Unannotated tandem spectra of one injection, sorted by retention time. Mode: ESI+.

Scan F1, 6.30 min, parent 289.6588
184.0733 (999)
256.0028 (470)
237.9946 (315)
196.9296 (240)
124.9982 (231)
214.9459 (210)
102.0907 (205)
240.0999 (205)
258.0052 (204)
269.0106 (200)
146.9884 (189)
133.0663 (185)
104.1091 (180)
180.9038 (175)
181.0218 (175)
197.9309 (163)
105.0720 (149)
160.9849 (148)
170.9108 (148)
274.0150 (141)
199.9376 (133)
158.9731 (122)
224.9422 (118)
211.9737 (117)
148.0000 (111)
146.0157 (107)
165.9773 (106)
149.1356 (103)

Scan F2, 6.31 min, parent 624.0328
622.0289 (999)
540.0046 (123)
477.9877 (50)
558.0134 (39)
393.9690 (30)
475.9924 (30)
455.9866 (25)
624.0301 (22)
413.9765 (21)

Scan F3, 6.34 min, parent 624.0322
622.0287 (999)
540.0034 (118)
477.9886 (47)
558.0141 (40)
393.9703 (29)
475.9937 (24)
624.0322 (23)
455.9872 (21)

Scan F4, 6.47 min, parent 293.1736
184.0719 (999)
209.1165 (866)
237.1146 (631)
136.9305 (548)
181.0478 (373)
195.1006 (345)
162.9455 (336)
104.1051 (331)
293.1750 (286)
154.9403 (269)
161.0952 (265)
191.1046 (258)
111.0422 (249)
109.0271 (217)
192.9602 (202)
135.0762 (195)
145.1010 (195)
238.1117 (193)
159.1213 (191)
173.0950 (189)
121.1034 (182)
251.1193 (182)
219.1066 (175)
112.9908 (173)
115.9623 (171)
265.1852 (170)
237.9872 (163)
247.1661 (152)

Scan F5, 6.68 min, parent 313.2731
229.9336 (999)
243.9650 (396)
187.9426 (341)
170.9130 (315)
184.9241 (286)
210.9387 (282)
231.9369 (272)
285.9637 (261)
241.9730 (239)
175.9173 (237)
173.9193 (231)
313.2715 (219)
227.9329 (215)
180.9088 (212)
149.0209 (208)
208.9312 (208)
185.9441 (182)
223.9951 (182)
161.9826 (180)
176.9793 (178)
192.9166 (176)
182.9254 (172)
237.9473 (170)
185.9249 (163)
273.9757 (157)
91.0536 (155)
154.9639 (149)
212.9407 (149)

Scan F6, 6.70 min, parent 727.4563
727.4584 (999)
447.2459 (40)
133.0890 (36)
435.2177 (28)
247.2100 (26)
707.4711 (22)
269.1442 (20)
723.6552 (20)
146.0974 (19)
186.0855 (19)
335.1378 (19)
291.2325 (19)
178.1113 (18)
502.0909 (18)
662.3215 (18)
134.0893 (18)
191.1083 (18)
121.0690 (17)
309.1958 (17)
514.2791 (17)
124.0198 (16)
151.1107 (16)
184.0757 (16)
312.0475 (16)
685.2610 (16)
170.0912 (15)
249.1045 (15)
303.1335 (15)

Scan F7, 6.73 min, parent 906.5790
341.3040 (999)
482.3221 (773)
342.3063 (294)
464.3116 (231)
483.3253 (230)
421.2699 (112)
310.3078 (92)
216.0626 (85)
484.3256 (56)
343.3108 (49)
465.3134 (38)
155.0098 (37)
422.2745 (34)
483.3903 (25)
333.9276 (22)
479.1717 (22)
142.0242 (21)
311.3105 (20)

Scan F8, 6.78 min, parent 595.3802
595.3803 (999)
184.0727 (36)
186.0898 (17)
509.2721 (15)
158.0401 (11)
104.1053 (11)
507.3577 (11)
262.0007 (10)
274.0026 (10)
243.1223 (10)
271.1536 (10)
254.0007 (10)
155.0672 (9)
230.1159 (9)
142.0590 (9)
331.1764 (9)
506.3590 (8)
541.2540 (8)
259.1138 (8)
230.9565 (8)
126.0648 (8)
284.1637 (8)
538.3046 (8)
185.0754 (7)
509.7276 (7)
277.3256 (7)
187.1501 (7)
341.3073 (7)

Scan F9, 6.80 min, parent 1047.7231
524.3661 (999)
184.0719 (250)
525.3684 (246)
104.1060 (136)
1047.7219 (107)
506.3541 (47)
526.3708 (45)

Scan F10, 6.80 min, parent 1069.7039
546.3465 (999)
104.1057 (360)
487.2738 (344)
547.3497 (329)
524.3654 (183)
1069.7010 (147)
488.2782 (128)
548.3503 (56)
184.0706 (51)
525.3693 (40)
538.3794 (38)
506.3511 (29)

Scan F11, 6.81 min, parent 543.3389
487.2746 (999)
104.1055 (426)
341.3001 (272)
146.9799 (217)
506.3558 (80)
488.2772 (71)
184.0713 (64)
291.2270 (61)
165.0894 (48)
477.2218 (44)
247.2024 (41)
443.2482 (38)
162.9449 (35)
133.0842 (33)
507.3590 (31)
543.3413 (30)
403.2268 (30)
334.9541 (28)
212.0484 (27)
342.3062 (26)
373.1909 (25)
121.0635 (25)
447.2780 (24)
513.8064 (24)
506.2860 (23)
124.9995 (23)
343.6570 (23)
180.9537 (23)

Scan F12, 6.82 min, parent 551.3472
551.3494 (999)
184.0713 (124)
506.3519 (78)
104.1059 (42)
367.3162 (38)
507.3624 (31)
211.0296 (25)
220.0371 (24)
465.2430 (21)
142.0584 (21)
524.3630 (19)
199.0947 (18)
524.2606 (18)
425.2118 (18)
124.9983 (17)
540.2671 (16)
105.1097 (15)
156.0752 (14)
155.0099 (14)
368.3202 (14)
341.3010 (13)
380.3163 (13)
539.2639 (12)
163.0123 (12)
240.0985 (12)
522.2558 (12)
173.0231 (11)
109.0979 (11)

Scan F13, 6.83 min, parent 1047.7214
524.3644 (999)
525.3665 (269)
184.0710 (267)
104.1064 (145)
1047.7218 (107)
622.0249 (99)
526.3659 (83)
506.3535 (78)
507.3569 (57)
527.3795 (57)
627.5034 (32)
487.2775 (31)
538.3747 (28)
524.9921 (26)
105.1089 (24)
341.1788 (24)
447.2650 (24)
493.5359 (24)
332.1195 (22)
527.4714 (22)
509.7409 (22)
966.6892 (22)
523.2797 (22)
537.1664 (22)
547.3571 (21)
481.1746 (21)
528.3619 (21)
142.1539 (20)

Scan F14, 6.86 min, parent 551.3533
551.3536 (999)
367.3195 (863)
184.0727 (341)
368.3226 (239)
173.0220 (179)
380.3146 (146)
293.2821 (135)
155.0093 (129)
381.3179 (50)
95.0850 (44)
109.1010 (40)
447.2802 (37)
106.0483 (36)
98.9835 (35)
275.2715 (33)
260.0475 (32)
369.3214 (29)
123.1192 (27)
276.2713 (23)
186.0827 (23)
193.1977 (22)
186.0101 (22)
334.3130 (22)
294.2859 (21)
107.0844 (20)
149.1310 (20)
121.0986 (19)
125.1379 (18)

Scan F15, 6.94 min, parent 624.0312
622.0284 (999)
540.0049 (106)
477.9869 (54)
558.0142 (31)
393.9698 (29)
475.9914 (27)
455.9868 (22)
413.9746 (22)
624.0312 (22)
415.9714 (21)

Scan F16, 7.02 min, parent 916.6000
466.3284 (999)
294.3154 (228)
467.3321 (228)
312.3250 (135)
448.3178 (129)
155.0094 (46)
468.3343 (43)
295.3202 (41)
392.2920 (37)
449.3201 (36)
423.2860 (32)
313.3280 (32)
198.0533 (24)

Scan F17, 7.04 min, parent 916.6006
466.3284 (999)
467.3298 (264)
294.3158 (227)
312.3261 (190)
448.3155 (123)
392.2849 (63)
468.3321 (57)
313.3281 (44)
155.0090 (40)
449.3217 (40)
295.3189 (37)
423.2857 (30)
142.0273 (20)

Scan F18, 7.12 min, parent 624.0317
622.0286 (999)
540.0043 (120)
477.9875 (52)
558.0135 (39)
393.9688 (29)
624.0314 (29)
475.9916 (24)
455.9855 (24)

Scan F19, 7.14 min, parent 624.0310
622.0286 (999)
540.0041 (115)
558.0145 (45)
477.9877 (43)
393.9690 (36)
455.9854 (27)
475.9918 (27)

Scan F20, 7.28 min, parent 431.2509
431.2513 (999)
169.0261 (937)
112.9980 (878)
321.2366 (389)
119.0842 (375)
184.0721 (323)
167.1394 (287)
253.0764 (271)
315.1840 (264)
149.1331 (242)
225.0973 (238)
272.1691 (238)
133.0670 (232)
208.1093 (232)
224.1053 (232)
320.1368 (225)
337.2678 (225)
168.9603 (222)
182.0431 (219)
238.1008 (219)
171.0050 (215)
237.0545 (212)
191.8345 (202)
251.9347 (202)
335.0304 (202)
419.2369 (202)
175.0046 (199)
316.1729 (199)

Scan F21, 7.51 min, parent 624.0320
622.0289 (999)
540.0051 (128)
558.0148 (48)
477.9879 (47)
393.9706 (35)
455.9866 (33)
475.9922 (28)
624.0319 (26)
331.9514 (21)

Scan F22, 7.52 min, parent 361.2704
361.2672 (999)
191.0121 (169)
186.2266 (143)
306.3154 (143)
313.2144 (140)
296.1966 (126)
248.0296 (121)
123.1182 (117)
338.8652 (117)
345.8643 (111)
131.1023 (102)
205.1006 (102)
206.0554 (102)
244.1722 (100)
245.8586 (100)
143.0809 (99)
156.8851 (99)
305.3525 (99)
267.0676 (95)
303.1373 (95)
257.8291 (94)
171.9916 (85)
198.0874 (85)
267.2203 (85)
323.2242 (85)
324.3589 (85)
215.1445 (83)
357.2388 (83)

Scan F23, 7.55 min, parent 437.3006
112.9991 (999)
169.0247 (972)
97.1009 (153)
308.1830 (110)
337.2003 (101)
266.2844 (100)
321.2082 (92)
141.9684 (91)
198.0287 (88)
163.1078 (81)
352.2072 (80)
187.0220 (78)
170.0276 (76)
245.0458 (76)
282.0259 (74)
108.9852 (73)
341.3066 (73)
151.1107 (71)
399.2609 (68)
207.0296 (66)
209.1529 (66)
259.0818 (65)
185.0113 (64)
253.0476 (64)
256.9330 (64)
377.2741 (63)
178.9985 (62)
215.0250 (62)

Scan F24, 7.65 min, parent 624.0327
622.0288 (999)
540.0055 (135)
477.9879 (56)
558.0156 (49)
393.9693 (39)
475.9912 (34)
455.9855 (29)
624.0306 (26)
331.9535 (23)
415.9727 (22)

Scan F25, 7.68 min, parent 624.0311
622.0283 (999)
540.0053 (124)
477.9875 (47)
558.0136 (42)
393.9698 (37)
475.9915 (28)
413.9739 (23)
455.9849 (22)
415.9702 (22)

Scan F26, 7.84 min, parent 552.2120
285.9536 (999)
247.9354 (771)
284.1381 (571)
282.1235 (569)
142.0077 (566)
202.0343 (540)
229.9281 (529)
301.1442 (479)
170.0014 (472)
212.9226 (461)
184.0740 (408)
211.9169 (406)
242.9528 (404)
283.1324 (393)
155.9848 (380)
188.0101 (367)
209.9372 (347)
198.0333 (320)
337.1614 (316)
113.9764 (312)
127.9926 (294)
369.3362 (290)
319.1551 (285)
185.0155 (283)
212.0484 (283)
159.9812 (277)
257.9590 (277)
260.9628 (255)

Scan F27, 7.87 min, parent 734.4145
184.0732 (999)
468.1548 (384)
282.1270 (255)
430.1415 (223)
257.9583 (198)
394.1167 (161)
524.2198 (156)
734.4141 (119)
469.1604 (96)
239.9464 (88)
412.1302 (85)
450.1512 (82)
185.0764 (80)
201.9294 (78)
188.0144 (77)
169.9996 (74)
506.2070 (70)
431.1447 (68)
338.1859 (67)
414.1516 (64)
280.9885 (61)
348.1151 (60)
488.1949 (60)
237.9560 (59)
470.1579 (59)
393.1476 (56)
525.2217 (55)
292.1597 (54)

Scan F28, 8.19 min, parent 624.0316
622.0285 (999)
540.0049 (127)
558.0148 (51)
477.9883 (50)
475.9925 (30)
393.9691 (29)
455.9862 (28)
413.9755 (26)
624.0329 (23)

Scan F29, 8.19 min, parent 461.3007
169.0257 (999)
113.0003 (306)
403.3104 (238)
458.3519 (238)
151.1474 (206)
94.9914 (181)
349.1177 (181)
139.0299 (177)
459.3478 (174)
243.2288 (168)
257.1975 (159)
192.0603 (156)
249.1484 (154)
259.0658 (152)
207.2470 (150)
229.0601 (147)
115.9554 (145)
140.0654 (145)
176.9883 (145)
459.3061 (145)
156.0522 (140)
170.9923 (140)
184.0722 (140)
283.0984 (138)
239.0310 (136)
447.2772 (136)
111.0409 (131)
216.0259 (131)

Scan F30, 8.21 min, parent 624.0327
622.0292 (999)
540.0048 (126)
477.9884 (46)
558.0161 (45)
475.9934 (32)
393.9699 (22)
455.9862 (22)
624.0310 (22)
331.9534 (21)

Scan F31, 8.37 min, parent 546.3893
374.3758 (999)
392.3824 (447)
375.3793 (314)
546.3854 (297)
393.3874 (200)
473.3601 (193)
528.3784 (185)
142.0248 (155)
155.0131 (147)
472.3496 (147)
529.3742 (140)
147.1140 (101)
530.3925 (101)
262.2508 (98)
137.1355 (91)
184.0732 (87)
335.1703 (83)
392.9863 (83)
198.9809 (82)
392.4280 (82)
163.1510 (79)
217.1082 (76)
275.2933 (76)
187.0276 (74)
355.0518 (74)
192.0768 (72)
331.3331 (72)
381.1915 (71)

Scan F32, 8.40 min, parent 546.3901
374.3760 (999)
392.3857 (396)
375.3806 (342)
546.3950 (274)
393.3922 (189)
472.3569 (175)
528.3844 (118)
304.2976 (103)
95.0825 (100)
349.2515 (97)
133.0647 (96)
119.0825 (90)
376.3787 (90)
155.0065 (88)
222.2220 (88)
461.2664 (85)
135.0786 (79)
262.2559 (79)
140.1461 (77)
235.1257 (75)
105.0740 (70)
206.1211 (70)
233.1548 (69)
358.7960 (67)
137.0053 (66)
238.2511 (64)
266.2903 (64)
294.3045 (64)

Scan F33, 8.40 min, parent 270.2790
270.2760 (999)
215.1387 (116)
130.9648 (102)
159.1290 (79)
254.1495 (77)
110.0649 (76)
161.9042 (74)
97.9670 (73)
116.1036 (73)
158.1625 (72)
91.0538 (71)
121.0647 (70)
147.0793 (70)
242.0802 (70)
109.8940 (68)
102.0860 (67)
119.9505 (66)
140.9986 (65)
115.9631 (64)
146.9544 (63)
148.9705 (63)
184.9825 (63)
199.8632 (63)
117.9572 (62)
130.1322 (62)
169.0148 (62)
225.0705 (62)
133.1014 (61)

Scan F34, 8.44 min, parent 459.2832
459.2798 (999)
365.2992 (448)
367.3140 (316)
191.0103 (297)
339.2194 (170)
148.0887 (150)
335.1652 (141)
196.0728 (131)
439.3173 (131)
389.8090 (129)
375.8124 (125)
291.2706 (120)
397.3687 (120)
183.0422 (118)
191.1111 (118)
132.1102 (114)
139.0229 (114)
141.0435 (114)
217.0351 (114)
427.2810 (114)
161.9827 (112)
169.9928 (112)
225.0795 (112)
375.2731 (112)
57.0089 (110)
327.1019 (110)
168.9836 (108)
343.2154 (108)

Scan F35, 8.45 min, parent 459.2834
459.2841 (999)
134.9813 (433)
191.0078 (409)
189.1651 (222)
193.0092 (205)
203.0364 (177)
367.3174 (151)
170.9011 (143)
257.1435 (143)
129.0551 (139)
175.0211 (139)
365.2983 (139)
259.9497 (135)
189.0284 (133)
390.7318 (131)
123.1147 (129)
229.1535 (129)
130.9708 (127)
210.1849 (127)
197.0203 (123)
238.9512 (123)
233.9537 (121)
368.2022 (121)
226.0658 (119)
277.1436 (119)
149.9986 (117)
167.1025 (115)
292.2960 (115)

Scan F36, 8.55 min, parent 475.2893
363.1676 (999)
307.1044 (945)
251.0436 (773)
364.1692 (186)
343.1893 (176)
252.0447 (128)
308.1102 (111)
147.1133 (59)
306.2390 (54)
381.1951 (46)
326.1864 (45)
145.1291 (43)
263.9489 (42)
313.1125 (42)
136.9293 (42)
291.9393 (42)
359.2552 (41)
419.2266 (40)
107.9840 (39)
250.7673 (38)
443.2541 (38)
117.0638 (38)
142.0019 (38)
361.1945 (38)
228.0389 (37)
169.0230 (36)
254.2386 (36)
269.0760 (36)

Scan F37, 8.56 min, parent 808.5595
808.5600 (999)
146.9778 (945)
625.4998 (736)
749.4874 (577)
750.4913 (340)
626.5019 (332)
603.5193 (326)
184.0688 (288)
604.5178 (136)
751.4951 (86)
627.5032 (75)
465.2248 (60)
481.2529 (46)
147.9799 (42)
752.4990 (36)
467.2389 (36)
605.5215 (34)
135.1131 (26)
207.9923 (25)
469.2560 (23)
443.2436 (22)
164.9873 (21)
506.3416 (21)
267.2585 (20)
524.2945 (20)

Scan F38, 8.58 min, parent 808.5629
146.9781 (999)
808.5618 (681)
625.5008 (521)
749.4901 (443)
626.5027 (255)
603.5197 (247)
750.4938 (201)
184.0688 (161)
604.5224 (90)
751.4945 (75)
465.2259 (50)
627.5078 (42)
147.9811 (25)
109.0992 (22)
263.2335 (20)

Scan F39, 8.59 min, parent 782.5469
184.0692 (999)
146.9781 (145)
782.5438 (104)
599.4855 (73)
723.4740 (52)
577.5050 (32)
481.2541 (30)
600.4874 (28)
724.4778 (27)
578.5055 (21)

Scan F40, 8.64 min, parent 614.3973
334.1595 (999)
335.1648 (519)
277.0882 (401)
295.0987 (264)
332.1479 (243)
291.1048 (218)
278.0962 (167)
275.0706 (141)
333.1481 (131)
264.0776 (126)
251.0736 (124)
224.0485 (119)
238.0641 (118)
352.1728 (115)
255.0677 (104)
115.9559 (93)
330.1264 (83)
305.1162 (83)
159.9828 (82)
256.0715 (81)
223.0407 (80)
206.0344 (78)
296.1011 (77)
336.1658 (75)
269.0866 (74)
237.0548 (72)
337.1678 (71)
276.0817 (70)

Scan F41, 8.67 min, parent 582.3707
397.3636 (999)
155.0090 (254)
398.3654 (234)
184.0720 (195)
410.3597 (161)
173.0195 (123)
98.9832 (109)
477.3287 (107)
580.4287 (92)
399.3731 (82)
525.2310 (61)
393.9684 (57)
411.3582 (47)
562.2534 (47)
109.1007 (45)
167.1427 (45)
177.0968 (45)
479.1677 (45)
260.0524 (44)
296.0716 (43)
447.8757 (42)
125.9925 (42)
220.1459 (42)
280.1179 (40)
261.9870 (39)
323.3300 (39)
357.9244 (39)
282.9863 (38)

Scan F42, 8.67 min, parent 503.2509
313.1167 (999)
227.0452 (477)
283.1054 (291)
171.1144 (281)
257.0572 (252)
314.1202 (226)
175.0135 (223)
133.0626 (184)
447.1870 (167)
119.0840 (82)
258.0597 (82)
156.0907 (60)
315.1244 (58)
228.0490 (57)
243.0738 (53)
370.1858 (53)
448.1905 (51)
176.0165 (47)
129.0684 (47)
239.0438 (47)
169.0703 (45)
135.0791 (43)
172.1178 (43)
391.1274 (43)
284.1115 (40)
159.1116 (40)
187.1080 (36)
120.0903 (34)

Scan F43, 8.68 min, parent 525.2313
525.2303 (999)
341.3017 (207)
184.0741 (127)
391.1621 (116)
342.3020 (73)
104.1039 (68)
258.1069 (56)
98.9842 (50)
449.1891 (45)
70.0199 (45)
421.2716 (44)
506.3638 (44)
194.8403 (42)
187.0591 (40)
124.9981 (38)
123.0755 (37)
217.0501 (37)
224.2437 (36)
218.1625 (36)
157.0091 (35)
485.2740 (35)
339.2108 (34)
255.1311 (34)
297.1328 (34)
331.2188 (33)
233.1546 (33)
172.1104 (32)
173.0180 (32)

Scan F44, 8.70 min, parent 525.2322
525.2315 (999)
341.2987 (146)
184.0741 (145)
391.1582 (71)
155.0085 (52)
350.3795 (42)
342.3038 (40)
392.1686 (28)
221.1586 (28)
354.2596 (28)
258.0637 (27)
351.3745 (27)
211.0257 (27)
445.8377 (27)
149.1297 (26)
124.9993 (26)
331.2079 (26)
361.1713 (25)
445.9888 (25)
289.8015 (25)
478.3306 (25)
140.0692 (25)
112.1199 (24)
215.9135 (24)
248.0404 (23)
173.0227 (23)
451.1586 (23)
162.1300 (22)

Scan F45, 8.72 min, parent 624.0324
622.0282 (999)
540.0046 (129)
477.9881 (51)
558.0157 (38)
393.9692 (37)
455.9857 (28)
624.0311 (26)
475.9911 (21)
413.9748 (20)

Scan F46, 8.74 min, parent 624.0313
622.0287 (999)
540.0040 (120)
477.9881 (42)
393.9690 (39)
558.0145 (38)
475.9922 (33)
455.9869 (27)
415.9717 (23)
624.0306 (20)

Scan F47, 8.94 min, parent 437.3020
169.0254 (999)
112.9991 (699)
141.9571 (261)
94.9935 (192)
154.9691 (191)
310.1559 (176)
170.0292 (175)
184.0739 (144)
155.9870 (143)
97.9697 (131)
170.0046 (128)
159.9655 (117)
316.9937 (111)
127.9909 (108)
153.0203 (105)
266.2961 (102)
166.2045 (99)
210.9580 (99)
285.3037 (99)
83.8903 (98)
168.9191 (98)
191.0013 (98)
417.2575 (98)
213.0157 (96)
213.0781 (95)
99.9643 (93)
184.9864 (93)
187.0224 (93)

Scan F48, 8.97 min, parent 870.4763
204.0856 (999)
264.2678 (484)
518.4926 (451)
126.0564 (379)
186.0780 (239)
168.0667 (237)
536.5074 (233)
366.1370 (208)
520.5009 (196)
603.5311 (196)
605.5557 (190)
138.0548 (171)
860.6050 (169)
549.7570 (157)
205.0852 (155)
606.5489 (150)
221.0243 (148)
253.2821 (148)
766.7138 (144)
265.2690 (140)
145.0661 (138)
461.3605 (136)
164.9920 (132)
254.2701 (132)
534.2545 (132)
597.1819 (132)
150.0571 (130)
153.1212 (130)

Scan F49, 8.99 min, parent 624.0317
622.0288 (999)
540.0053 (108)
558.0151 (39)
477.9893 (39)
393.9695 (29)
475.9908 (24)
624.0323 (24)

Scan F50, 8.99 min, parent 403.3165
403.3166 (999)
155.0087 (197)
171.1367 (145)
174.9870 (94)
137.0000 (92)
184.0710 (92)
117.9578 (79)
103.9401 (66)
395.9796 (66)
329.9597 (63)
401.3051 (61)
118.9437 (58)
98.9868 (58)
183.9673 (58)
163.9772 (55)
123.0477 (54)
287.9453 (54)
305.1720 (54)
373.9712 (54)
223.0294 (54)
323.1671 (54)
193.0092 (53)
348.9990 (53)
369.9741 (53)
115.9616 (51)
261.9759 (51)
393.9801 (51)
105.0658 (50)

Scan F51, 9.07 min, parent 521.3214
521.3212 (999)
184.0711 (73)
350.3737 (63)
140.0712 (33)
419.1924 (26)
401.1918 (25)
465.2614 (24)
343.9631 (23)
368.3873 (22)
171.0050 (21)
137.0587 (20)
519.3968 (20)
270.1527 (20)
481.2806 (20)
204.9782 (20)
125.0624 (19)
385.2166 (19)
431.3799 (18)
422.3309 (18)
141.0623 (18)
159.1138 (17)
283.9653 (17)
369.4044 (17)
172.9993 (17)
291.1279 (17)
400.1669 (17)
419.2408 (17)
170.9842 (16)

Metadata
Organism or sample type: Homo sapiens
Mass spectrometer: maXis
Study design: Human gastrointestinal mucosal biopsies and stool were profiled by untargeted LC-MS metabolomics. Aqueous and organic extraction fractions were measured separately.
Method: organic extract, maXis
Material: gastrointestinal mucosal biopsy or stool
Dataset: Human dataset
